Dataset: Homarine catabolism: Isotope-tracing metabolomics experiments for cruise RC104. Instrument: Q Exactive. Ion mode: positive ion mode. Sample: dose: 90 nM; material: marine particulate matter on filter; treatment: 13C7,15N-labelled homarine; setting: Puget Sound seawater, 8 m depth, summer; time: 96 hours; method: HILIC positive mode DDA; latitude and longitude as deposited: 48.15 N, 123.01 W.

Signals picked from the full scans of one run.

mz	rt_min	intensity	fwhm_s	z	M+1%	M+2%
99.5314	14.51	2.9e4	23	-	-	-
535.5057	14.51	2.7e4	14	-	-	-
231.9942	14.51	2.5e4	17	-	-	-
551.8719	14.51	1.7e4	31	-	-	-
81.5210	14.51	1.4e4	32	-	-	-
513.8912	14.51	1.2e4	24	-	-	-
391.0461	14.51	1.2e4	15	-	-	-
162.9711	14.51	1.1e4	6	-	-	-
206.9902	14.51	1.0e4	31	-	-	-
367.9578	14.54	6.4e4	27	-	-	-
249.0180	14.54	5.5e4	21	-	-	-
90.5262	14.54	4.2e4	14	-	-	-
470.8806	14.54	3.4e4	61	-	-	-
263.9937	14.54	2.3e4	38	-	-	-
874.4444	14.54	2.3e4	6	1	61	-
511.8944	14.54	2.3e4	35	-	-	-
826.9818	14.54	2.2e4	11	-	-	-
336.0009	14.54	2.1e4	23	-	-	-
252.0128	14.54	2.0e4	17	-	-	-
367.0065	14.54	1.9e4	15	-	-	-
625.8390	14.54	1.9e4	27	-	-	-
485.8948	14.54	1.6e4	26	-	-	-
179.9809	14.54	1.5e4	44	-	-	-
249.0278	14.54	1.5e4	13	-	-	-
708.4961	14.54	1.3e4	16	-	-	-
268.9505	14.54	1.3e4	30	-	-	-
160.0226	14.54	9.7e3	11	-	-	-
262.0338	14.56	6.5e4	37	-	-	-
826.8838	14.56	6.1e4	21	-	-	-
420.9005	14.56	4.9e4	43	-	-	-
276.0525	14.56	3.5e4	22	-	-	-
596.9929	14.56	3.5e4	19	-	-	-
882.4837	14.56	2.6e4	15	-	-	-
278.0113	14.56	2.1e4	41	-	-	-
115.0601	14.56	2.1e4	12	-	-	-
477.9047	14.56	2.1e4	40	-	-	-
828.8795	14.56	2.0e4	21	-	-	-
132.6316	14.56	1.9e4	16	-	-	-
609.8615	14.56	1.8e4	30	-	-	-
495.8685	14.56	1.6e4	30	-	-	-
422.8975	14.56	1.6e4	43	-	-	-
280.9572	14.56	1.6e4	30	-	-	-
368.9125	14.56	1.4e4	23	-	-	-
210.0581	14.56	1.4e4	59	-	-	-
247.0139	14.56	1.3e4	16	-	-	-
249.0346	14.56	1.3e4	22	-	-	-
293.9405	14.56	1.1e4	21	-	-	-
198.1275	14.56	1.0e4	41	-	-	-
60.0673	14.56	9.6e3	18	-	-	-
367.9703	14.58	6.2e4	30	-	-	-
73.5323	14.58	5.8e4	51	-	-	-
811.9068	14.58	5.3e4	19	-	-	-
222.0081	14.58	5.1e4	44	-	-	-
310.9519	14.58	3.9e4	19	-	-	-
235.9501	14.58	3.3e4	31	-	-	-
698.9086	14.58	2.8e4	22	-	-	-
436.8781	14.58	1.6e4	45	-	-	-
256.2630	14.58	1.5e4	51	-	-	-
162.1275	14.58	1.4e4	24	-	-	-
374.9312	14.58	1.3e4	26	-	-	-
472.8772	14.58	1.3e4	39	-	-	-
678.8858	14.58	1.1e4	17	-	-	-
368.9046	14.61	6.3e4	30	-	-	-
103.0506	14.61	5.8e4	27	-	-	-
95.0495	14.61	5.1e4	8	-	-	-
296.9716	14.61	3.0e4	30	-	-	-
102.5357	14.61	2.4e4	24	-	-	-
496.8647	14.61	2.4e4	28	-	-	-
219.9777	14.61	2.1e4	45	-	-	-
133.4255	14.61	1.9e4	15	-	-	-
249.0254	14.61	1.7e4	25	-	-	-
91.5427	14.61	1.6e4	29	-	-	-
279.9606	14.61	1.6e4	33	-	-	-
367.9078	14.61	1.5e4	21	-	-	-
222.9672	14.61	1.4e4	40	-	-	-
254.9723	14.61	1.3e4	32	-	-	-
880.9867	14.61	1.3e4	19	-	-	-
369.9546	14.61	1.3e4	27	-	-	-
759.4517	14.61	1.2e4	8	-	-	-
132.9995	14.61	1.1e4	12	-	-	-
219.0471	14.61	1.0e4	38	-	-	-
161.9702	14.63	4.2e4	41	-	-	-
95.0475	14.63	2.4e4	19	-	-	-
111.5410	14.63	1.5e4	36	-	-	-
343.2949	14.63	1.3e4	20	-	-	-
264.0312	14.63	1.1e4	23	-	-	-
205.9936	14.63	8.8e3	47	-	-	-
716.8321	14.65	1.3e4	19	-	-	-
239.0179	14.65	1.3e4	41	-	-	-
186.1851	14.65	1.2e4	27	-	-	-
409.9684	14.65	1.1e4	16	-	-	-
175.1227	14.65	1.0e4	36	-	-	-
116.1071	14.65	9.6e3	17	-	-	-
223.0052	14.67	5.4e4	42	-	-	-
264.0130	14.67	3.9e4	38	-	-	-
421.9014	14.67	1.4e4	57	-	-	-
293.0973	14.67	1.2e4	52	-	-	-
76.0399	14.67	1.0e4	18	-	-	-
178.1224	14.67	9.1e3	58	-	-	-
215.0889	14.69	2.8e4	26	-	-	-
